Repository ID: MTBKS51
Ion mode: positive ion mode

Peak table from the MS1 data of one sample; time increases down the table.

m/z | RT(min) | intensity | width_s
441.181 | 4.47 | 4.9e1 | 2
741.231 | 4.53 | 9.6e1 | 4
189.130 | 4.55 | 4.5e1 | 4
441.118 | 4.56 | 7.6e1 | 3
189.127 | 4.56 | 6.0e1 | 3
165.128 | 4.56 | 4.6e1 | 3
575.179 | 4.57 | 1.3e2 | 4
772.271 | 4.57 | 5.7e1 | 6
1181.306 | 4.59 | 4.5e1 | 5
420.758 | 4.59 | 4.3e1 | 3
581.376 | 4.59 | 4.1e1 | 4
1157.351 | 4.60 | 1.0e2 | 3
1210.266 | 4.60 | 1.0e2 | 3
569.093 | 4.60 | 7.0e1 | 4
1213.274 | 4.60 | 6.0e1 | 3
601.156 | 4.60 | 3.8e1 | 4
1064.204 | 4.61 | 1.0e2 | 4
130.009 | 4.61 | 6.3e1 | 52
617.125 | 4.61 | 4.4e1 | 4
676.124 | 4.61 | 4.1e1 | 4
193.086 | 4.63 | 5.7e1 | 4
369.121 | 4.64 | 6.3e1 | 3
311.129 | 4.65 | 1.1e2 | 3
341.144 | 4.65 | 8.7e1 | 4
323.130 | 4.65 | 7.9e1 | 3
520.197 | 4.66 | 8.4e1 | 4
540.244 | 4.68 | 7.8e1 | 4
609.186 | 4.68 | 7.1e1 | 4
541.255 | 4.68 | 3.8e1 | 4
783.319 | 4.70 | 6.0e1 | 3
154.992 | 4.70 | 5.1e1 | 2
239.129 | 4.71 | 4.1e1 | 5
374.146 | 4.72 | 9.0e1 | 3
410.033 | 4.72 | 5.5e1 | 3
111.982 | 4.73 | 4.2e1 | 5
452.078 | 4.74 | 6.6e1 | 3
397.163 | 4.74 | 5.0e1 | 9
154.989 | 4.75 | 5.4e1 | 4
141.961 | 4.77 | 9.2e1 | 28
130.011 | 4.77 | 5.3e1 | 6
102.016 | 4.78 | 5.0e1 | 8
397.066 | 4.78 | 4.7e1 | 5
155.071 | 4.79 | 6.5e1 | 4
367.098 | 4.79 | 4.3e1 | 3
117.070 | 4.79 | 3.8e1 | 3
325.109 | 4.79 | 1.1e2 | 4
396.054 | 4.79 | 8.5e1 | 3
457.113 | 4.79 | 8.3e1 | 4
619.208 | 4.79 | 3.9e1 | 4
721.255 | 4.79 | 3.8e1 | 4
575.183 | 4.80 | 8.5e1 | 3
472.071 | 4.80 | 6.8e1 | 5
489.143 | 4.80 | 4.4e1 | 8
128.955 | 4.83 | 8.5e1 | 5
440.012 | 4.86 | 5.5e1 | 4
619.075 | 4.87 | 9.3e1 | 5
412.011 | 4.87 | 6.9e1 | 5
327.069 | 4.87 | 4.6e1 | 6
701.156 | 4.88 | 6.7e1 | 4
1423.272 | 4.88 | 5.5e1 | 4
252.073 | 4.88 | 4.8e1 | 4
531.112 | 4.89 | 1.3e2 | 4
503.123 | 4.89 | 1.3e2 | 4
1048.720 | 4.89 | 1.2e2 | 2
695.160 | 4.89 | 1.1e2 | 3
373.081 | 4.89 | 9.3e1 | 5
871.189 | 4.89 | 8.5e1 | 3
1036.269 | 4.89 | 8.3e1 | 3
700.639 | 4.89 | 7.8e1 | 4
1228.191 | 4.89 | 7.6e1 | 3
1043.222 | 4.89 | 7.4e1 | 4
147.045 | 4.89 | 6.2e1 | 5
226.086 | 4.89 | 5.9e1 | 2
1017.217 | 4.89 | 5.6e1 | 2
1003.214 | 4.89 | 5.0e1 | 4
356.080 | 4.89 | 4.8e1 | 9
1143.227 | 4.89 | 4.8e1 | 4
708.138 | 4.89 | 4.4e1 | 5
1075.672 | 4.89 | 4.3e1 | 4
205.124 | 4.89 | 3.9e1 | 4
543.103 | 4.89 | 3.7e1 | 3
885.213 | 4.90 | 1.3e2 | 4
369.104 | 4.90 | 9.1e1 | 5
661.145 | 4.90 | 9.1e1 | 3
731.153 | 4.90 | 8.5e1 | 5
664.134 | 4.90 | 8.3e1 | 4
1378.367 | 4.90 | 7.7e1 | 4
1360.329 | 4.90 | 7.4e1 | 3
870.176 | 4.90 | 6.9e1 | 3
865.166 | 4.90 | 6.9e1 | 4
1218.249 | 4.90 | 6.6e1 | 3
878.171 | 4.90 | 5.9e1 | 4
1071.177 | 4.90 | 5.8e1 | 4
499.082 | 4.90 | 5.4e1 | 4
231.064 | 4.90 | 5.2e1 | 5
776.090 | 4.90 | 4.9e1 | 3
1089.177 | 4.90 | 4.7e1 | 5
1387.802 | 4.90 | 4.1e1 | 3
1230.180 | 4.90 | 3.9e1 | 3
1728.892 | 4.90 | 3.8e1 | 3
525.093 | 4.90 | 3.7e1 | 4
663.128 | 4.90 | 1.2e2 | 4
1399.258 | 4.90 | 8.8e1 | 4
1400.241 | 4.90 | 7.0e1 | 3
809.327 | 4.90 | 6.8e1 | 5
357.083 | 4.90 | 6.1e1 | 5
1383.312 | 4.90 | 6.1e1 | 5
532.131 | 4.90 | 4.5e1 | 4
739.090 | 4.91 | 8.9e1 | 4
720.136 | 4.91 | 8.8e1 | 2
655.219 | 4.91 | 7.6e1 | 4
813.162 | 4.91 | 7.5e1 | 4
239.092 | 4.91 | 6.8e1 | 3
533.128 | 4.91 | 5.6e1 | 5
1754.363 | 4.91 | 3.7e1 | 4
1072.185 | 4.92 | 5.6e1 | 4
436.184 | 4.93 | 1.1e2 | 4
335.162 | 4.94 | 4.6e1 | 6
394.003 | 4.96 | 8.5e1 | 5
700.198 | 4.96 | 8.3e1 | 3
1415.278 | 4.96 | 6.7e1 | 4
1060.162 | 4.96 | 5.9e1 | 3
1129.103 | 4.96 | 5.6e1 | 3
251.184 | 4.96 | 5.6e1 | 8
1080.189 | 4.96 | 4.3e1 | 4
745.083 | 4.96 | 3.8e1 | 3
209.076 | 4.97 | 1.3e2 | 5
731.138 | 4.97 | 1.2e2 | 3
372.131 | 4.97 | 1.2e2 | 5
547.147 | 4.97 | 9.9e1 | 3
207.293 | 4.97 | 8.3e1 | 2
682.172 | 4.97 | 7.0e1 | 2
743.094 | 4.97 | 5.7e1 | 4
1020.249 | 4.97 | 5.7e1 | 4
748.087 | 4.97 | 5.6e1 | 5
865.179 | 4.97 | 5.1e1 | 3
1385.285 | 4.97 | 5.0e1 | 3
600.065 | 4.97 | 4.9e1 | 4
690.097 | 4.97 | 4.8e1 | 7
305.033 | 4.97 | 3.9e1 | 4
665.140 | 4.98 | 7.4e1 | 3
391.068 | 4.98 | 6.7e1 | 3
327.073 | 4.98 | 6.5e1 | 9
343.099 | 4.98 | 6.0e1 | 4
745.095 | 4.98 | 4.4e1 | 3
886.229 | 4.98 | 4.1e1 | 5
531.028 | 4.98 | 3.9e1 | 6
529.036 | 4.99 | 9.7e1 | 5
1128.097 | 4.99 | 5.5e1 | 4
373.075 | 5.00 | 4.1e1 | 4
229.981 | 5.01 | 6.1e1 | 12
350.005 | 5.01 | 3.8e1 | 6
1181.316 | 5.02 | 8.5e1 | 6
1182.311 | 5.04 | 4.8e1 | 7
493.185 | 5.04 | 4.4e1 | 4
737.229 | 5.04 | 3.8e1 | 5
538.231 | 5.06 | 8.3e1 | 4
574.118 | 5.06 | 4.5e1 | 5
141.959 | 5.07 | 6.8e1 | 8
718.291 | 5.07 | 3.8e1 | 3
182.192 | 5.07 | 1.1e2 | 4
191.036 | 5.09 | 6.3e1 | 5
355.127 | 5.09 | 4.1e1 | 4
154.991 | 5.11 | 5.2e1 | 8
559.201 | 5.11 | 4.0e1 | 4
424.121 | 5.12 | 1.1e2 | 2
371.207 | 5.12 | 1.1e2 | 4
128.953 | 5.12 | 7.8e1 | 18
393.186 | 5.12 | 4.9e1 | 4
137.098 | 5.13 | 6.0e1 | 4
335.061 | 5.13 | 5.4e1 | 2
102.014 | 5.13 | 3.8e1 | 15
182.084 | 5.15 | 6.7e1 | 4
317.150 | 5.15 | 4.7e1 | 4
237.114 | 5.18 | 1.0e2 | 6
354.170 | 5.18 | 3.8e1 | 5
847.261 | 5.19 | 1.1e2 | 3
849.262 | 5.19 | 6.2e1 | 3
520.037 | 5.20 | 1.1e2 | 5
204.088 | 5.20 | 1.1e2 | 5
238.095 | 5.20 | 9.9e1 | 4
408.113 | 5.21 | 1.2e2 | 4
223.105 | 5.21 | 1.2e2 | 4
204.091 | 5.21 | 1.1e2 | 5
400.149 | 5.21 | 8.5e1 | 6
420.060 | 5.21 | 7.8e1 | 4
522.027 | 5.21 | 4.6e1 | 5
502.059 | 5.21 | 4.3e1 | 4
534.027 | 5.21 | 3.8e1 | 4
188.111 | 5.22 | 9.0e1 | 4
263.977 | 5.25 | 5.1e1 | 3
472.166 | 5.26 | 4.9e1 | 4
487.131 | 5.31 | 7.1e1 | 6
840.346 | 5.34 | 8.5e1 | 6
700.280 | 5.34 | 5.8e1 | 4
823.341 | 5.34 | 1.0e2 | 6
839.340 | 5.36 | 1.3e2 | 7
642.260 | 5.37 | 5.1e1 | 9
440.080 | 5.39 | 4.7e1 | 6
502.173 | 5.40 | 8.2e1 | 6
692.108 | 5.41 | 1.1e2 | 7
557.170 | 5.41 | 1.0e2 | 5
141.961 | 5.41 | 9.2e1 | 135
441.060 | 5.41 | 8.5e1 | 3
1185.381 | 5.41 | 8.0e1 | 5
625.226 | 5.41 | 5.2e1 | 4
1224.352 | 5.41 | 4.3e1 | 3
612.226 | 5.41 | 4.2e1 | 4
693.119 | 5.42 | 9.9e1 | 5
1207.364 | 5.42 | 9.3e1 | 5
1223.330 | 5.42 | 7.5e1 | 5
1167.364 | 5.42 | 7.1e1 | 5
351.110 | 5.42 | 6.4e1 | 5
465.096 | 5.42 | 6.0e1 | 5
607.173 | 5.42 | 5.1e1 | 6
1032.248 | 5.42 | 4.5e1 | 2
1216.423 | 5.43 | 9.3e1 | 5
687.131 | 5.43 | 7.5e1 | 7
615.172 | 5.43 | 7.4e1 | 8
579.176 | 5.43 | 5.1e1 | 7
110.019 | 5.43 | 4.5e1 | 34
182.980 | 5.43 | 4.4e1 | 6
1033.240 | 5.43 | 4.3e1 | 4
623.166 | 5.44 | 6.0e1 | 4
638.259 | 5.44 | 4.1e1 | 5
1186.392 | 5.44 | 3.9e1 | 3
662.283 | 5.45 | 5.2e1 | 6
662.274 | 5.47 | 5.0e1 | 3
631.154 | 5.51 | 5.3e1 | 5
111.984 | 5.52 | 4.3e1 | 15
112.017 | 5.52 | 4.0e1 | 42
182.084 | 5.54 | 3.8e1 | 5
624.235 | 5.55 | 8.2e1 | 3
154.992 | 5.55 | 5.8e1 | 15
647.127 | 5.56 | 5.7e1 | 4
457.209 | 5.61 | 5.3e1 | 4
191.146 | 5.61 | 7.4e1 | 6
102.015 | 5.63 | 5.1e1 | 44
442.095 | 5.67 | 5.5e1 | 6
111.985 | 5.67 | 3.9e1 | 9
647.124 | 5.72 | 1.1e2 | 6
441.052 | 5.72 | 6.9e1 | 7
603.293 | 5.72 | 5.2e1 | 7
617.149 | 5.73 | 8.8e1 | 5
615.172 | 5.73 | 6.4e1 | 8
693.126 | 5.73 | 4.1e1 | 7
647.117 | 5.74 | 1.1e2 | 4
1202.415 | 5.74 | 5.5e1 | 4
631.154 | 5.74 | 5.0e1 | 4
809.329 | 5.74 | 4.2e1 | 3
687.131 | 5.75 | 4.8e1 | 4
646.103 | 5.76 | 1.0e2 | 5
559.157 | 5.76 | 4.7e1 | 7
631.146 | 5.76 | 4.4e1 | 4
224.110 | 5.76 | 4.4e1 | 7
182.979 | 5.82 | 4.8e1 | 3
616.317 | 5.83 | 3.8e1 | 5
154.990 | 5.83 | 5.5e1 | 7
317.051 | 5.83 | 4.4e1 | 3
112.017 | 5.84 | 4.5e1 | 32
335.059 | 5.86 | 4.5e1 | 5
414.165 | 5.89 | 1.2e2 | 10
434.077 | 5.89 | 1.1e2 | 7
892.322 | 5.89 | 4.7e1 | 6
899.256 | 5.89 | 3.9e1 | 4
647.130 | 5.89 | 3.7e1 | 5
252.112 | 5.90 | 1.2e2 | 9
478.125 | 5.90 | 7.2e1 | 6
955.250 | 5.90 | 5.6e1 | 5
516.078 | 5.90 | 5.6e1 | 6
891.292 | 5.90 | 4.6e1 | 5
837.366 | 5.91 | 8.8e1 | 8
536.044 | 5.91 | 6.7e1 | 6
502.082 | 5.91 | 6.0e1 | 6
524.138 | 5.91 | 5.8e1 | 7
531.047 | 5.91 | 5.4e1 | 5
766.147 | 5.91 | 5.2e1 | 5
420.150 | 5.91 | 4.9e1 | 7
714.300 | 5.91 | 3.7e1 | 6
781.240 | 5.93 | 4.7e1 | 8
474.164 | 5.94 | 7.0e1 | 7
154.988 | 5.95 | 5.3e1 | 5
576.182 | 6.00 | 6.2e1 | 7
355.119 | 6.01 | 5.0e1 | 8
325.109 | 6.02 | 7.3e1 | 6
207.070 | 6.03 | 5.3e1 | 9
647.127 | 6.04 | 4.5e1 | 9
610.221 | 6.05 | 9.3e1 | 8
370.123 | 6.06 | 3.8e1 | 9
111.982 | 6.12 | 5.1e1 | 4
154.991 | 6.14 | 6.9e1 | 23
102.014 | 6.17 | 4.3e1 | 23
543.210 | 6.18 | 5.5e1 | 8
207.067 | 6.19 | 9.6e1 | 11
186.959 | 6.20 | 1.1e2 | 74
159.968 | 6.23 | 3.9e1 | 7
592.183 | 6.27 | 5.9e1 | 12
503.329 | 6.27 | 4.4e1 | 9
112.019 | 6.27 | 3.8e1 | 4
543.210 | 6.33 | 1.0e2 | 7
130.010 | 6.35 | 7.5e1 | 102
161.098 | 6.35 | 3.9e1 | 9
366.047 | 6.36 | 4.5e1 | 8
543.215 | 6.37 | 8.6e1 | 5
525.202 | 6.37 | 4.6e1 | 10
102.015 | 6.39 | 4.6e1 | 57
110.019 | 6.40 | 6.1e1 | 116
154.989 | 6.46 | 5.3e1 | 9
154.992 | 6.56 | 5.5e1 | 8
182.983 | 6.56 | 4.5e1 | 6
111.985 | 6.62 | 4.5e1 | 28
829.308 | 6.63 | 6.6e1 | 6
522.228 | 6.63 | 5.9e1 | 8
182.975 | 6.64 | 4.2e1 | 3
829.323 | 6.68 | 4.9e1 | 14
454.196 | 6.69 | 3.9e1 | 8
454.192 | 6.81 | 3.7e1 | 3
186.959 | 6.98 | 1.1e2 | 68
154.992 | 6.98 | 5.7e1 | 8
130.968 | 7.03 | 1.2e2 | 264
182.978 | 7.20 | 4.3e1 | 5
154.993 | 7.22 | 6.0e1 | 15
130.008 | 7.28 | 6.9e1 | 4
226.181 | 7.30 | 5.1e1 | 16
182.977 | 7.34 | 4.6e1 | 5
154.990 | 7.38 | 6.2e1 | 11
169.979 | 7.42 | 4.4e1 | 23
698.257 | 7.44 | 3.8e1 | 4
128.953 | 7.45 | 1.1e2 | 291
102.015 | 7.53 | 4.9e1 | 26
154.992 | 7.55 | 5.9e1 | 5
111.985 | 7.56 | 5.2e1 | 66
182.980 | 7.56 | 4.1e1 | 5
182.975 | 7.59 | 4.8e1 | 4
182.982 | 7.79 | 4.5e1 | 3
141.962 | 7.81 | 8.3e1 | 70
482.227 | 7.96 | 1.3e2 | 17
518.114 | 7.96 | 9.5e1 | 19
317.053 | 7.97 | 8.5e1 | 11
127.041 | 7.97 | 3.7e1 | 16
483.229 | 7.98 | 3.9e1 | 10
154.992 | 8.01 | 6.1e1 | 41
111.986 | 8.11 | 5.0e1 | 37
171.994 | 8.19 | 3.9e1 | 6
182.978 | 8.22 | 5.6e1 | 18
663.257 | 8.23 | 4.8e1 | 9
228.199 | 8.24 | 8.4e1 | 16
944.365 | 8.24 | 4.6e1 | 5
169.980 | 8.24 | 4.1e1 | 30
662.262 | 8.27 | 8.6e1 | 14
111.984 | 8.33 | 4.5e1 | 7
154.987 | 8.36 | 6.4e1 | 4
186.960 | 8.38 | 1.1e2 | 89
130.008 | 8.39 | 6.9e1 | 4
228.197 | 8.40 | 5.0e1 | 9
149.955 | 8.42 | 3.9e1 | 28
154.993 | 8.43 | 6.1e1 | 7
228.200 | 8.46 | 5.4e1 | 4
387.184 | 8.50 | 4.4e1 | 13
154.991 | 8.57 | 5.1e1 | 7
662.270 | 8.58 | 4.2e1 | 3
182.977 | 8.63 | 4.9e1 | 6
130.010 | 8.68 | 8.5e1 | 288
154.994 | 8.70 | 5.2e1 | 7
141.961 | 8.73 | 8.0e1 | 11
158.005 | 8.76 | 1.2e2 | 280
111.986 | 8.79 | 4.6e1 | 25
141.961 | 8.83 | 7.2e1 | 4
102.015 | 8.83 | 4.3e1 | 54
678.272 | 8.85 | 7.3e1 | 5
111.983 | 8.87 | 4.6e1 | 9
281.104 | 8.90 | 1.0e2 | 3
487.106 | 8.90 | 8.6e1 | 14
489.242 | 8.90 | 8.0e1 | 8
827.276 | 8.90 | 5.6e1 | 5
795.343 | 8.90 | 4.7e1 | 4
486.102 | 8.91 | 1.3e2 | 14
409.166 | 8.91 | 8.9e1 | 23
826.277 | 8.91 | 6.6e1 | 6
366.044 | 8.91 | 6.1e1 | 10
811.317 | 8.91 | 4.1e1 | 5
369.172 | 8.92 | 8.6e1 | 16
488.270 | 8.92 | 6.5e1 | 18
147.068 | 8.92 | 4.8e1 | 6
795.343 | 8.92 | 4.7e1 | 4
482.108 | 8.92 | 3.7e1 | 11
425.143 | 8.93 | 1.1e2 | 5
409.163 | 8.93 | 8.9e1 | 6
281.106 | 8.95 | 8.3e1 | 17
432.244 | 8.98 | 1.2e2 | 11
419.228 | 8.99 | 9.2e1 | 7
389.189 | 9.01 | 1.1e2 | 20
169.983 | 9.01 | 3.8e1 | 4
433.246 | 9.01 | 4.3e1 | 12
111.986 | 9.01 | 3.8e1 | 9
186.960 | 9.02 | 1.1e2 | 48
141.961 | 9.05 | 7.2e1 | 12
419.232 | 9.06 | 9.5e1 | 12
154.991 | 9.07 | 5.3e1 | 5
432.241 | 9.08 | 1.2e2 | 26
